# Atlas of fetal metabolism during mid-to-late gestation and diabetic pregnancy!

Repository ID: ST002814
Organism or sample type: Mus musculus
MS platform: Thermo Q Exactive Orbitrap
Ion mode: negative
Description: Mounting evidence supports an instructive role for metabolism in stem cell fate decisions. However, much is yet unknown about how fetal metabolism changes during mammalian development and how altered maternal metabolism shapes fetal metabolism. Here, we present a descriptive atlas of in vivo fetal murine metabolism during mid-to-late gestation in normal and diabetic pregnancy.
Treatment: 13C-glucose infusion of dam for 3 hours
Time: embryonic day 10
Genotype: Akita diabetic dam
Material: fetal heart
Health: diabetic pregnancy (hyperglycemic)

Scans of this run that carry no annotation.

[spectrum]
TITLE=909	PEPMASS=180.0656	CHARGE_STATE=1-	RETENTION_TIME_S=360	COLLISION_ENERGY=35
Ion m/z,intensity
180.0655,980
163.0388,1000
162.9835,14
162.0549,17
136.0472,44
135.0437,15
134.0596,18
119.0489,631
108.0199,22
107.0485,25
106.0407,19
93.0331,236
74.0230,20
72.0077,343

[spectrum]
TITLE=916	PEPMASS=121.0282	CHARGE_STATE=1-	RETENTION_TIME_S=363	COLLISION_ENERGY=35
Ion m/z,intensity
121.0282,1000
108.0203,31
94.9916,36
93.0331,95

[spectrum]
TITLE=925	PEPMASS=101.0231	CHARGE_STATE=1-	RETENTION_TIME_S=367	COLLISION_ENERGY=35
Ion m/z,intensity
101.0229,32
99.0414,54
83.0125,28
73.0285,17
71.0126,24
60.9918,550
57.0331,46
56.9945,1000

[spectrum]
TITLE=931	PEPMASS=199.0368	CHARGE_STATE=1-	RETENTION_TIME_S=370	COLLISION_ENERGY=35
Ion m/z,intensity
199.0367,1000
151.0161,12
146.9862,113
130.9911,17
128.9955,659
80.9733,271
78.9576,11
68.9943,179
62.9627,976
58.9925,136

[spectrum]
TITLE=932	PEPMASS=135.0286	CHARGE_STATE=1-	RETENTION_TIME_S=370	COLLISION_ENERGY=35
Ion m/z,intensity
135.0285,713
117.0180,97
89.0231,38
87.0074,12
75.0073,1000
72.9917,142
71.0124,28
59.0124,32

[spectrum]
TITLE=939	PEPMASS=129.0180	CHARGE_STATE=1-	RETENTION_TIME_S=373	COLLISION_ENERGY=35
Ion m/z,intensity
129.0179,80
126.0415,24
111.0435,30
85.0281,194
83.0123,35
71.0715,20
71.0125,31
68.9943,996
67.0175,385
62.9719,21
60.9590,20
58.9925,1000
57.0332,213

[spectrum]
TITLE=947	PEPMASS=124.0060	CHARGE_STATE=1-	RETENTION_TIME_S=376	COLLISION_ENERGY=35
Ion m/z,intensity
124.0060,1000
79.9560,317

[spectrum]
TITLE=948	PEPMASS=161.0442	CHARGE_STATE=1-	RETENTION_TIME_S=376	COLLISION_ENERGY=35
Ion m/z,intensity
119.0487,42
119.0237,174
117.0690,25
103.0023,1000
102.9734,25
101.0233,39
96.9646,68
75.0073,56
71.0124,44
59.0752,23
59.0125,212
58.0044,26

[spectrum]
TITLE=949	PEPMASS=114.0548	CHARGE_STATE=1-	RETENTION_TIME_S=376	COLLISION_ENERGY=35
Ion m/z,intensity
114.0547,1000
86.0234,9
66.0336,11

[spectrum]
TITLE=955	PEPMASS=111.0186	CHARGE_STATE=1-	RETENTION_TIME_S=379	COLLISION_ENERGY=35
Ion m/z,intensity
111.0186,1000
89.7488,98
83.0125,111
76.9930,85
74.5161,85
56.6573,78

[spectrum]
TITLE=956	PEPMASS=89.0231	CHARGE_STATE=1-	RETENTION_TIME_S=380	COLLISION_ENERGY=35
Ion m/z,intensity
84.9374,99
74.9894,1000
70.9227,103
59.0125,299
50.0539,75

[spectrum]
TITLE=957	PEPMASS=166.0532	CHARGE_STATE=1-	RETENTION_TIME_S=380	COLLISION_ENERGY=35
Ion m/z,intensity
166.0531,1000
80.9637,33
79.9559,348

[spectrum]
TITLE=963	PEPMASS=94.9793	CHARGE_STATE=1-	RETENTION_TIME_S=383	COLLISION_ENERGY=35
Ion m/z,intensity
94.9792,558
76.9686,1000
76.9485,11

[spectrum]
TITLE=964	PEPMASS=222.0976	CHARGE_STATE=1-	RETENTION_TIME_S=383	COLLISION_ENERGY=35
Ion m/z,intensity
178.0254,11
166.0538,11
130.0496,117
101.0231,356
87.0075,54
83.0125,47
73.0281,402
71.0125,125
60.9917,1000
59.9840,107
59.0125,80
57.0332,86

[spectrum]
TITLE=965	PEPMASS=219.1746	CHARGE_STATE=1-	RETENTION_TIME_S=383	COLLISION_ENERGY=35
Ion m/z,intensity
219.1748,1000
149.0003,7
94.9792,5

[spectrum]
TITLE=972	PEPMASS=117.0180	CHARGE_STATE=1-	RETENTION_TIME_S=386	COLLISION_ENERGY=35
Ion m/z,intensity
117.0179,199
74.9922,285
74.0230,81
73.0281,708
72.9682,359
60.9917,1000
59.0124,100

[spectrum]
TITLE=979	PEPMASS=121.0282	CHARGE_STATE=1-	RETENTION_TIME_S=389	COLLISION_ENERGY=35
Ion m/z,intensity
121.0282,1000
94.9915,23
93.0333,94
74.0904,13
63.9242,14

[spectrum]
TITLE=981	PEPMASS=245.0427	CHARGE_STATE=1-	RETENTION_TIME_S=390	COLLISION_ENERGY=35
Ion m/z,intensity
245.0426,491
201.1235,18
171.0052,498
153.0426,15
152.9947,1000
152.9402,12
130.0860,11
129.1022,32
128.0338,40
116.0701,33
96.9680,23
78.9576,321
60.9917,47

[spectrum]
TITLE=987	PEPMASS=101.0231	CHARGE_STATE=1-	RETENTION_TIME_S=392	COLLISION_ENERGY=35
Ion m/z,intensity
101.0229,25
99.0413,49
91.0328,14
88.8853,17
83.0123,25
73.0394,15
71.0124,32
60.9918,565
57.0332,34
56.9945,1000

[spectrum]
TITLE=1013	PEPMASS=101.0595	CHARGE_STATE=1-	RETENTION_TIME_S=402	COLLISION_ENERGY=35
Ion m/z,intensity
101.0594,1000
99.0414,31
88.0692,16
82.1138,15
60.9918,394
59.0128,14
57.0331,15
56.9945,720
55.0176,17

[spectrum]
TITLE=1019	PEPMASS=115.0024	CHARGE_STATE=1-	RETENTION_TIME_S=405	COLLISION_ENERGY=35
Ion m/z,intensity
115.0025,108
71.0489,23
71.0125,1000
68.9944,21

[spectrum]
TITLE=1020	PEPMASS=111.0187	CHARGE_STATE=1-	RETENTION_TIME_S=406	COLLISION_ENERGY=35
Ion m/z,intensity
111.0187,62
82.0624,20
80.9638,1000
67.0289,27

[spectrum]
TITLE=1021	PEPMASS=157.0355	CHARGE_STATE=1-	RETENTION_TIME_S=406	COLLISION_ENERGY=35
Ion m/z,intensity
140.0095,56
114.0296,852
113.0596,246
97.0029,1000
91.8614,43
90.9701,61
85.0395,54
71.0237,79
65.8955,34
53.0178,34

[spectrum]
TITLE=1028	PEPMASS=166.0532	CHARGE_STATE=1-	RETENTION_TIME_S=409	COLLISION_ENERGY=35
Ion m/z,intensity
166.0531,1000
122.0709,9
122.0314,6
80.9638,32
79.9559,349
79.9353,6
76.0108,10
75.0074,12

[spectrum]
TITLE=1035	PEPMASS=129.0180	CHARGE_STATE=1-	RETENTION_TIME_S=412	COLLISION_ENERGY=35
Ion m/z,intensity
114.0771,223
94.9232,202
88.0392,231
87.0438,1000
85.0649,219
85.0278,281
60.0222,165

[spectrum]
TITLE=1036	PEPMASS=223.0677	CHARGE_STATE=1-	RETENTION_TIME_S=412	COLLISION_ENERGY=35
Ion m/z,intensity
187.0907,1000
179.0708,361
143.0704,89
135.0809,327
99.0801,136
92.0334,111
90.0247,79
80.9641,173

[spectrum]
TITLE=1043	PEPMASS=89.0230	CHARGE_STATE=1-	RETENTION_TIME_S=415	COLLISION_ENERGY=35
Ion m/z,intensity
74.9894,872
72.9917,1000
60.9643,84
59.0849,80
59.0125,204

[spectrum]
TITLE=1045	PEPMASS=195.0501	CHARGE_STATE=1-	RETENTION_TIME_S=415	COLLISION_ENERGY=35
Ion m/z,intensity
195.0500,798
177.0394,278
159.0285,44
157.0360,42
152.0091,55
129.0180,202
99.0074,42
89.0230,173
87.0074,118
85.0280,53
75.0074,1000
72.9917,78
71.0125,102
59.0125,91

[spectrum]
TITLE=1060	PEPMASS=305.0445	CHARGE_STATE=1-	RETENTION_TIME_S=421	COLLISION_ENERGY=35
Ion m/z,intensity
226.0535,45
196.0633,78
166.0527,83
160.0059,38
143.0446,244
128.0338,128
106.9289,28
99.0552,31
94.9237,1000
93.0333,29
92.9263,102
83.0465,31
74.0234,60
54.9875,25

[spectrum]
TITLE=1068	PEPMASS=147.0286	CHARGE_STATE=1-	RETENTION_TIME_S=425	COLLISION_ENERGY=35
Ion m/z,intensity
147.0286,733
144.8992,89
129.0175,99
104.0337,258
87.0443,67
87.0074,1000
85.0282,400
75.0076,108
74.9602,95
71.0123,139
68.9584,59
59.0124,102
57.0331,166

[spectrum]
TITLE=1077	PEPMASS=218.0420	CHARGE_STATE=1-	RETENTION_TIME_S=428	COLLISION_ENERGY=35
Ion m/z,intensity
178.9493,580
174.0670,709
100.9866,761
86.0234,1000

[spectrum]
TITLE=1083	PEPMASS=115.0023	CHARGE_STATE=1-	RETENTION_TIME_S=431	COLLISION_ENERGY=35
Ion m/z,intensity
115.0023,108
71.0489,13
71.0124,1000
68.9943,11

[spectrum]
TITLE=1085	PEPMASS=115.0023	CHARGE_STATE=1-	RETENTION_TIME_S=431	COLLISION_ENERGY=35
Ion m/z,intensity
99.0075,117
74.9923,183
73.0282,1000
72.9683,265
71.0127,62
66.0532,63
60.9918,704
59.8942,51
59.0124,114

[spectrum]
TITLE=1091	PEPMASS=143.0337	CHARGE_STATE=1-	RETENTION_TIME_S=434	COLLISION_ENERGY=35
Ion m/z,intensity
128.0343,106
127.0497,160
115.0024,648
101.0596,303
99.0800,44
99.0071,51
87.0074,368
86.0707,50
83.0487,139
73.0280,54
71.0124,1000
60.9917,50
59.0124,72
56.9944,365

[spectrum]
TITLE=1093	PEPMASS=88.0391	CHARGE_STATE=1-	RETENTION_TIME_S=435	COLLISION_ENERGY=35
Ion m/z,intensity
88.0390,1000
71.0125,6

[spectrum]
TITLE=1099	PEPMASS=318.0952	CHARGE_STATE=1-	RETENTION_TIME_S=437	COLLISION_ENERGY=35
Ion m/z,intensity
256.0946,27
226.0479,103
197.0211,281
182.0577,120
181.0261,54
171.0052,1000
167.0104,33
152.9947,246
128.0338,19
124.9996,341
122.9838,37
96.9683,94
78.9576,464
60.9917,253

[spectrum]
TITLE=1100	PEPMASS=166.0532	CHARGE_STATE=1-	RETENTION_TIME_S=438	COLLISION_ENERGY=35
Ion m/z,intensity
166.0531,1000
122.0317,8
88.0390,8
80.9637,28
79.9559,363
76.0107,9
75.0074,9

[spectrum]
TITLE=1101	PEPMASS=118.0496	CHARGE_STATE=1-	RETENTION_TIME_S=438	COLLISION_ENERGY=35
Ion m/z,intensity
118.0495,430
89.0417,110
88.0337,18
74.0233,1000
72.0077,903
60.0432,23
58.0275,15

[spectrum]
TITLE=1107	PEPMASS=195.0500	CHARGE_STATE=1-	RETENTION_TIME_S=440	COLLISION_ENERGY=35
Ion m/z,intensity
195.0500,804
177.0393,293
159.0286,56
141.0183,36
129.0179,238
99.0074,54
89.0230,160
87.0074,95
85.0282,45
75.0074,1000
72.9918,68
71.0124,100
59.0125,145
57.0332,32

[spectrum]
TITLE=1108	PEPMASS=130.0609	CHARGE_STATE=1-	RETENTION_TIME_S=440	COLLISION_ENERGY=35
Ion m/z,intensity
114.0181,126
113.0344,72
113.0228,62
89.0423,1000
89.0362,127
88.0391,620
87.0550,125
87.0438,266
85.0280,104
76.0560,45
74.0231,150
73.0280,53
71.0125,63
59.0126,61

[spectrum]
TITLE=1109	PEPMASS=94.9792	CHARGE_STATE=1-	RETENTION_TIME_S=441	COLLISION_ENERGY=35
Ion m/z,intensity
94.9792,559
76.9686,1000

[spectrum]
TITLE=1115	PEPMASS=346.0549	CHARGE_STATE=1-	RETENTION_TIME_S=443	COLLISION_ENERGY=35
Ion m/z,intensity
346.0551,33
211.0008,23
192.9900,14
150.9789,47
138.9787,18
134.0458,137
124.0060,13
96.9682,332
78.9576,1000
78.9374,17

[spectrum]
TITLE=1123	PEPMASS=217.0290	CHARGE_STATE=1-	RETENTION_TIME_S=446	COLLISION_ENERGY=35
Ion m/z,intensity
173.0810,962
173.0339,1000
155.0698,841
89.0228,895
76.0905,506

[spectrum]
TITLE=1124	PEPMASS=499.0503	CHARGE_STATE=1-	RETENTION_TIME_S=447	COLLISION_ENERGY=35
Ion m/z,intensity
249.0220,17
124.0468,10
124.0060,1000
123.9699,16
79.9557,11

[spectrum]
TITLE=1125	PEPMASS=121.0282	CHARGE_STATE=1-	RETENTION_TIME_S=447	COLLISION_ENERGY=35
Ion m/z,intensity
121.0282,1000
97.8801,13
94.9915,35
93.0335,82
72.0159,17
60.0156,14

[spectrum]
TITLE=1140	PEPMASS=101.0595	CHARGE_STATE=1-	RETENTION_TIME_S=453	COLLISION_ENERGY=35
Ion m/z,intensity
59.0488,159
59.0237,139
59.0125,1000
57.0333,760

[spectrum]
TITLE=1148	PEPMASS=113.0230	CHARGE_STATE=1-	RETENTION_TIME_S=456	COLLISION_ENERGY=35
Ion m/z,intensity
87.0346,27
71.0488,74
71.0124,1000
68.9943,97
60.0631,22

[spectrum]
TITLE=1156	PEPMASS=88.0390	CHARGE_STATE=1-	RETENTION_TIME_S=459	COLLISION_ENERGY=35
Ion m/z,intensity
88.0390,1000
60.9913,6

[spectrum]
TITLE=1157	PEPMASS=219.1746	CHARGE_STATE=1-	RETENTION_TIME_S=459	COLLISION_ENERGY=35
Ion m/z,intensity
219.1748,1000
175.0793,5
129.0378,14
128.0343,9
90.0265,6
89.0229,8
88.0391,6

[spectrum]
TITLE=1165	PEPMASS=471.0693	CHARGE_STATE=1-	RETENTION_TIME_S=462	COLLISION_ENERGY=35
Ion m/z,intensity
346.0554,392
300.9889,20
288.0382,49
211.0005,62
192.9899,19
176.9943,21
150.9790,55
138.9782,16
134.0459,87
124.0061,110
122.9838,45
110.0346,30
96.9682,347
78.9576,1000

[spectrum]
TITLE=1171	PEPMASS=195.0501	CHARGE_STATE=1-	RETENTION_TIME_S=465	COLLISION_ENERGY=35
Ion m/z,intensity
195.0500,715
177.0390,56
159.0287,174
129.0180,456
111.0075,38
101.0230,29
99.0073,196
89.0230,100
87.0074,167
85.0280,82
75.0074,1000
72.9918,71
71.0125,105
59.0125,84

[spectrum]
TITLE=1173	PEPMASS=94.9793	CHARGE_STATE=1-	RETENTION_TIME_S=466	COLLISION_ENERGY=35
Ion m/z,intensity
94.9792,574
76.9686,1000

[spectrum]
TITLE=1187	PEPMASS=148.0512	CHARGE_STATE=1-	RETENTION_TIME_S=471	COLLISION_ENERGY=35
Ion m/z,intensity
131.0441,844
126.0942,44
105.0648,526
104.0613,1000
99.8638,46
97.9852,49
77.8867,49
77.0149,38

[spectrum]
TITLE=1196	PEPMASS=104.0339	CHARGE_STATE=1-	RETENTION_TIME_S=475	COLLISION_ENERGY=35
Ion m/z,intensity
104.0339,603
74.0234,917
72.0077,1000
60.0077,371

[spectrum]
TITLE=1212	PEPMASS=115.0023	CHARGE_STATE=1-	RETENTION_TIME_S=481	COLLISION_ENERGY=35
Ion m/z,intensity
115.0023,74
95.9753,24
87.0073,30
71.0488,93
71.0125,1000
68.9944,105
66.9581,23
59.0124,34
54.0453,19

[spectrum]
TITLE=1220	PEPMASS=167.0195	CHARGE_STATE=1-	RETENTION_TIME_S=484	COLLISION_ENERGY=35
Ion m/z,intensity
159.0222,14
149.1341,13
125.0097,32
124.0060,24
116.9518,13
106.1174,12
96.9682,21
95.9603,25
80.9636,37
79.9560,99
78.9577,29
76.9963,11
68.9944,1000

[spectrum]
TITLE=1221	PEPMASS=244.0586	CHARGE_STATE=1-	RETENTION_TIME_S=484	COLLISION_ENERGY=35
Ion m/z,intensity
152.0106,183
138.9788,37
122.9839,247
96.9682,710
96.9431,12
95.9604,289
78.9787,11
78.9576,1000
60.9917,598

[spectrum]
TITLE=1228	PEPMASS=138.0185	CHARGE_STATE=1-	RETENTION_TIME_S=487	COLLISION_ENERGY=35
Ion m/z,intensity
120.1242,438
78.0592,417
73.0281,1000
71.0258,471

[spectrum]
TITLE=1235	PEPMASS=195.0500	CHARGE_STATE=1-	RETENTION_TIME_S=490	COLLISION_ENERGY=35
Ion m/z,intensity
195.0501,750
177.0393,91
159.0289,209
129.0180,438
111.0072,39
101.0229,39
99.0073,166
89.0230,109
87.0074,145
85.0281,56
75.0074,1000
72.9917,53
71.0124,77
59.0124,66

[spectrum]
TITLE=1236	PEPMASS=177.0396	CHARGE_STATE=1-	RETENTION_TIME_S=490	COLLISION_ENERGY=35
Ion m/z,intensity
108.4495,677
94.2707,666
91.2425,690
87.0077,1000
80.1686,547
